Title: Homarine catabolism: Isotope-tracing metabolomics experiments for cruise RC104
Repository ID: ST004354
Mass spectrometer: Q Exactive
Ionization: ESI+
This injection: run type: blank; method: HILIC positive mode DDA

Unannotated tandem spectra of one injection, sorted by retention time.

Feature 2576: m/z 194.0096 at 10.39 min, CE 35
strong (>30%): 135.0441 123.0113 72.0815
medium (5-30%): 147.0805 71.0736 58.0659

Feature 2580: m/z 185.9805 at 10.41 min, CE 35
strong (>30%): 139.9957 121.9853
medium (5-30%): 163.0117 159.8643 145.0009 138.9990 116.1071 62.9488
weak (<5%): 156.9343 155.1770 120.0141 57.0765 57.0094 56.9508 53.0765

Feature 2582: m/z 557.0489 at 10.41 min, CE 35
strong (>30%): 521.7697 452.1629 435.4555 293.9595 271.7143 115.0731 113.0110 88.9066 87.1084 69.9549 67.0256 52.9364

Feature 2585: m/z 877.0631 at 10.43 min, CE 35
strong (>30%): 714.8781 699.2809 659.2667 600.5159 525.5194 446.0529 342.0454 341.0483 340.0480 339.0468 338.0499 287.0434 285.0474 181.0379 179.0405 177.0434
medium (5-30%): 142.8421 114.1351

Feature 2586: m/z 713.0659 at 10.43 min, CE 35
strong (>30%): 340.0472 338.0500 287.0438 285.0469 283.0499 179.0405 177.0434 88.0642
medium (5-30%): 393.0506 391.0531 342.0445 336.0528 289.0409 232.0439 181.0376 90.0612 71.0377
weak (<5%): 446.0540

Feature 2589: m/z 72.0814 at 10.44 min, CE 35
strong (>30%): 72.0815
medium (5-30%): 55.0550
weak (<5%): 57.0581

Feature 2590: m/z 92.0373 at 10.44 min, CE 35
strong (>30%): 52.0190
medium (5-30%): 92.0375 75.4665 72.3120 72.2371 69.3589 66.5331 66.5160 66.4729 65.0267

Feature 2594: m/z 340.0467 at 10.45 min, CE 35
strong (>30%): 218.8118 181.0375 179.0406 88.0643
medium (5-30%): 305.0145 238.9104 218.8009 207.1020 177.0439 166.1062 132.9381 95.0837 90.0612 90.0518 82.9035 75.9713 73.0349 71.0378

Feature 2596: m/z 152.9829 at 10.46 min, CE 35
strong (>30%): 127.1324 107.0858 97.9786 93.0704 67.9013 60.0770 58.9374

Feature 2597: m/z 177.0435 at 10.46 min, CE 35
strong (>30%): 149.0234
medium (5-30%): 154.0109 153.9759 153.9376 76.9286 57.0706
weak (<5%): 148.0480 89.1068 65.9142 64.9574 64.9503 60.0481

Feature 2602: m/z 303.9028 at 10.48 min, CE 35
strong (>30%): 287.9671 155.9668 155.8551 113.0598 111.1327 111.1170 97.0602 96.0988 88.9958 81.9571

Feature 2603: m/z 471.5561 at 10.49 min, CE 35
strong (>30%): 453.6540 438.4239 372.3329 286.1184 151.9762 121.0605

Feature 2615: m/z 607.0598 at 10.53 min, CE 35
strong (>30%): 340.0474 338.0502 287.0435 285.0468 213.8403 181.0372 179.0405 177.0434 90.0611 88.0642
medium (5-30%): 568.2964 342.0444 336.0536 289.0404 283.0500 213.8273 73.0348 71.0377

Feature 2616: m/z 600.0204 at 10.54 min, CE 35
strong (>30%): 529.1691 523.2953 499.0180 344.2114 344.1182 341.4033 295.1962 258.9612 231.9979 143.1185 120.1298 79.0791

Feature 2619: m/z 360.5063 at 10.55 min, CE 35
strong (>30%): 218.8992
medium (5-30%): 292.0021 189.0673 189.0212 123.9401 78.0833 78.0337 71.0561 70.9826 68.9326 68.9304 58.0093

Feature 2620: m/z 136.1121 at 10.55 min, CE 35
strong (>30%): 136.1122
weak (<5%): 121.0889

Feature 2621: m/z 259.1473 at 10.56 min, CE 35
strong (>30%): 216.9068
medium (5-30%): 212.9597 204.0922 189.9425 187.0112 172.1344 158.8970 129.8965 63.8949 63.0086 58.0358

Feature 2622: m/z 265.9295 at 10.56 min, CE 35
strong (>30%): 199.0625 187.8947 185.1011 139.0968

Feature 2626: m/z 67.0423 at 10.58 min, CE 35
strong (>30%): 67.0423 65.3323

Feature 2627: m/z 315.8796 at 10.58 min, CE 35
strong (>30%): 298.2751 275.1522 217.9803 147.0608 96.0646 62.0015 59.0880

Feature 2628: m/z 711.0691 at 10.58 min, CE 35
strong (>30%): 338.0498 336.0527 285.0467 283.0497 179.0405 177.0435 88.0642
medium (5-30%): 391.0527 340.0469 287.0435 232.0436 230.0468 181.0375 105.0905 90.0611 71.0377
weak (<5%): 444.0551 73.0348

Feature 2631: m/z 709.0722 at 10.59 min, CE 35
strong (>30%): 338.0502 336.0529 285.0468 283.0498 179.0406 177.0435 88.0642
medium (5-30%): 230.0467 71.0378
weak (<5%): 391.0537 389.0563

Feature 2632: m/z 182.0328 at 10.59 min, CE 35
strong (>30%): 136.0011 117.9907
medium (5-30%): 159.0171 141.0065 99.9803 58.9542

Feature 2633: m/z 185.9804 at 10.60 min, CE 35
strong (>30%): 139.9957 121.9852
medium (5-30%): 163.0117 145.0012 116.1075 74.9317 62.9487
weak (<5%): 163.0191 150.0027 138.9989 137.8511 103.9752 85.0681 66.9591

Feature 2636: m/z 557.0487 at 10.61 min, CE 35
strong (>30%): 378.1755 352.0438 329.8892 275.0295 118.1240 89.0463 85.0639 64.0473

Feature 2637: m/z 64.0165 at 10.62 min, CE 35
strong (>30%): 64.0190 59.7571 53.3573

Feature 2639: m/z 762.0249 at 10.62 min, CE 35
strong (>30%): 715.0082 492.5779 489.0962 472.0734 431.8976 395.1010 301.9749 236.9867 234.9894 76.9109 68.8887 64.0650 60.9730

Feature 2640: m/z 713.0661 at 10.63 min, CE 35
strong (>30%): 340.0472 338.0499 287.0441 285.0469 283.0499 179.0405 177.0435 88.0642
medium (5-30%): 393.0505 391.0536 342.0443 336.0531 232.0439 181.0375 105.0908 90.0612 71.0378
weak (<5%): 446.0549

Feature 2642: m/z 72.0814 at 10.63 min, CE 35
strong (>30%): 72.0815
medium (5-30%): 55.0550
weak (<5%): 57.0581

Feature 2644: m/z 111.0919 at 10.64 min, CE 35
strong (>30%): 111.0919
medium (5-30%): 70.0658

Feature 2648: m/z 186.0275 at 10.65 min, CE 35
strong (>30%): 139.9956 121.9853
medium (5-30%): 163.0117 145.0011 62.9486
weak (<5%): 169.0167 163.0187 98.9696

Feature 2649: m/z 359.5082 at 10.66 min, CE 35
strong (>30%): 301.9795 219.1251
medium (5-30%): 184.1128 73.9037 50.9782

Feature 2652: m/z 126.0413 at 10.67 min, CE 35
strong (>30%): 121.0151 120.0324 103.0256 102.0223 101.0256 94.9207
medium (5-30%): 85.0512

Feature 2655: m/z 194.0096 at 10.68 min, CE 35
strong (>30%): 135.0441 72.0814
medium (5-30%): 152.1774 149.0597 123.0112 71.0737 58.0659 55.0086 51.0447

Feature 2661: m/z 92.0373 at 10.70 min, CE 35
strong (>30%): 52.0190
medium (5-30%): 92.0375 65.0267 54.0280

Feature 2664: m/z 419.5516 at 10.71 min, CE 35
strong (>30%): 409.7152 395.7850 353.1168 338.0515 258.2647 251.0481 226.9062 179.0407 171.1384 93.8621 90.9288

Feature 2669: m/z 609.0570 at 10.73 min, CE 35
strong (>30%): 340.0473 213.8383 179.0404
medium (5-30%): 380.4028 342.0442 338.0492 301.9747 289.0400 287.0435 285.0466 181.0374 177.0435 127.0938 120.8952 90.0612 88.0641 82.8745 71.0377

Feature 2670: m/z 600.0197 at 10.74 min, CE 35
strong (>30%): 538.7326 395.4052 218.8113 182.0908 165.1482 141.1590 139.0103

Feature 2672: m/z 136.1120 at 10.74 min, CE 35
strong (>30%): 136.1121
weak (<5%): 121.0888

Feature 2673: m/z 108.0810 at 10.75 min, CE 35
strong (>30%): 108.0811
weak (<5%): 70.0658

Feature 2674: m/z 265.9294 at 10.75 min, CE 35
strong (>30%): 231.9203 230.9372 204.1342 152.0775 78.8699 76.0015

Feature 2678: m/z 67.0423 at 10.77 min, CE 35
strong (>30%): 63.8939 63.8132 59.9597

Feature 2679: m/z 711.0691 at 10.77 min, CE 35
strong (>30%): 338.0501 336.0531 285.0467 283.0499 179.0405 177.0435 88.0642
medium (5-30%): 391.0527 340.0473 287.0440 230.0465 181.0374 90.0610 71.0378
weak (<5%): 544.8075 444.0580 393.0504 232.0439

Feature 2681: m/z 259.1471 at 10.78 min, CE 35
strong (>30%): 242.2991 212.9596 212.9537 211.9579 211.8162 201.2285 190.9390 189.9424 188.9424 171.9319 149.9553 134.1393 81.9396 64.0610 63.9821 63.9583 63.9215

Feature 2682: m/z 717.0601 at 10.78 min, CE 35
strong (>30%): 342.0443 340.0470 338.0500 289.0404 287.0436 285.0469 181.0375 179.0405 177.0435
medium (5-30%): 344.0410 283.0497 234.0405 183.0345 90.0612 88.0641 73.0348 71.0377
weak (<5%): 336.0540

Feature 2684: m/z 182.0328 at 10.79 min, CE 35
strong (>30%): 136.0010 117.9906
medium (5-30%): 159.0170 141.0063 99.9803 58.9541

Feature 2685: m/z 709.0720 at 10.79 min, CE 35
strong (>30%): 338.0498 336.0527 285.0467 283.0497 179.0404 177.0434 88.0641
medium (5-30%): 230.0467 71.0377
weak (<5%): 232.0431 194.0700

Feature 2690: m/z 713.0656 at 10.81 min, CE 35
strong (>30%): 340.0469 338.0500 336.0531 287.0438 285.0468 179.0406 177.0435 88.0642
medium (5-30%): 393.0505 342.0446 283.0498 232.0444 230.0468 221.0569 181.0375 90.0611 73.0348 71.0377

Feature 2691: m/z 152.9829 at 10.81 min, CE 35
strong (>30%): 122.9078 111.0810 110.1286 107.0856 85.0787

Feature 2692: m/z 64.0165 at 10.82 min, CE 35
strong (>30%): 61.2859 53.2297 53.0159 51.1079 50.3231

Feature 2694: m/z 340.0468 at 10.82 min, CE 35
strong (>30%): 181.0377 179.0406
medium (5-30%): 305.7741 177.0441 163.9548 151.9316 88.0643 84.9818 71.0376 69.0708 66.9954

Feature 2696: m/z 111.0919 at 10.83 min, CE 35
strong (>30%): 111.0920
medium (5-30%): 70.0658

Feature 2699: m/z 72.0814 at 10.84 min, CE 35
strong (>30%): 72.0815
medium (5-30%): 55.0550
weak (<5%): 57.0581

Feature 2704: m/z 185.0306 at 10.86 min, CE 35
strong (>30%): 138.9986 137.9982 120.9883 119.9879
medium (5-30%): 162.0153 161.0142 144.0047 143.0039 120.9840 95.0496 61.9519 60.9513
weak (<5%): 163.1803 138.1792 122.1296 121.1013 84.0912 56.9144

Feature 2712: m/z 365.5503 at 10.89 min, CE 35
strong (>30%): 285.9222 283.1789 201.7728 201.1504 62.0571

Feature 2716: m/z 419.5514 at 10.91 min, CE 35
strong (>30%): 215.4242 215.4110
medium (5-30%): 382.3018 125.1559 79.7806 79.2006 78.9294 72.2912 72.2736 69.3083 65.4484 59.8792 56.5211 54.5953 51.7875

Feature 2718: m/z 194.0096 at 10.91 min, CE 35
strong (>30%): 135.0439 123.0113 72.0815
medium (5-30%): 174.1702 116.9278 112.9588 77.1081 71.0735 63.9997 61.9561 58.0659 51.9265

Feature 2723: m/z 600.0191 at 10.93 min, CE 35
strong (>30%): 414.9165 250.0473 222.0220 141.8439

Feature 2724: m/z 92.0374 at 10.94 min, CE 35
strong (>30%): 52.0190
medium (5-30%): 92.0371 66.0219 65.0268

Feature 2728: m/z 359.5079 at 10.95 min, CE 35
strong (>30%): 218.8133
medium (5-30%): 356.7095 223.1519 119.0500 59.0222 51.0023

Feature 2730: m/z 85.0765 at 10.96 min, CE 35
strong (>30%): 85.0766
medium (5-30%): 68.0502 58.0659

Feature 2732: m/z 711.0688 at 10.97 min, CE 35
strong (>30%): 338.0499 336.0531 285.0468 283.0496 179.0406 177.0435 88.0641
medium (5-30%): 391.0521 340.0472 287.0435 230.0467 181.0377 90.0612 71.0378
weak (<5%): 696.4592 232.0441 192.0147 124.0407

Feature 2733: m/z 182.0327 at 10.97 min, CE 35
strong (>30%): 136.0010 117.9907
medium (5-30%): 159.0170 141.0065 99.9803 58.9541

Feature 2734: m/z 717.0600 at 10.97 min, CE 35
strong (>30%): 342.0442 340.0472 338.0496 289.0408 287.0440 285.0469 181.0376 179.0405 177.0435 90.0612 88.0642
medium (5-30%): 344.0409 283.0500 232.0441 183.0346 73.0349 71.0378
weak (<5%): 234.0412

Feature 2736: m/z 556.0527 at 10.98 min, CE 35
strong (>30%): 524.5961 524.2347 319.0923 226.9358 193.9635 179.0407 144.0021 138.0190 104.0129 88.0641 63.9013

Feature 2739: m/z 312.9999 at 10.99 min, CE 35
strong (>30%): 217.0546 91.0547
medium (5-30%): 308.0568 297.7675 291.0556 251.9950 193.1337 157.9194 149.0231 115.8420 78.9300

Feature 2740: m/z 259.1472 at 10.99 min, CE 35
strong (>30%): 235.9692 216.0181 216.0055 213.9551 212.9584 189.9424
medium (5-30%): 190.9386 152.1904

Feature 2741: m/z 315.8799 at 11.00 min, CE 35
strong (>30%): 215.9794
medium (5-30%): 117.1523 117.1002 78.9961 78.9126

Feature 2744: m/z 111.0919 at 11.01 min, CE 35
strong (>30%): 111.0920
medium (5-30%): 70.0658

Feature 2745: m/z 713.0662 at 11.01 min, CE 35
strong (>30%): 340.0469 338.0497 287.0438 285.0467 283.0495 179.0404 177.0435 88.0641
medium (5-30%): 342.0442 336.0532 289.0399 232.0441 230.0465 181.0373 105.0903 90.0612 73.0348 71.0377

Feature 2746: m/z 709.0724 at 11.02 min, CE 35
strong (>30%): 338.0501 336.0530 285.0468 283.0496 177.0435 88.0642
medium (5-30%): 230.0468 217.2119 217.1989 179.0405 105.0905 71.0378
weak (<5%): 391.0548

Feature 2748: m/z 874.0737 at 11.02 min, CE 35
strong (>30%): 342.0448 340.0468 338.0501 336.0524 285.0465 283.0506 226.9206 179.0404 177.0436
medium (5-30%): 635.5230 610.1365 553.0584 381.7972 287.0442 270.1538 201.1091 168.1374 112.8653

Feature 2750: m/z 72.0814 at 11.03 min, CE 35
strong (>30%): 72.0814
medium (5-30%): 55.0550
weak (<5%): 57.0581 56.0501

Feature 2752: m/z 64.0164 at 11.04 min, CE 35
strong (>30%): 64.0188 61.4146 61.1480 51.2476
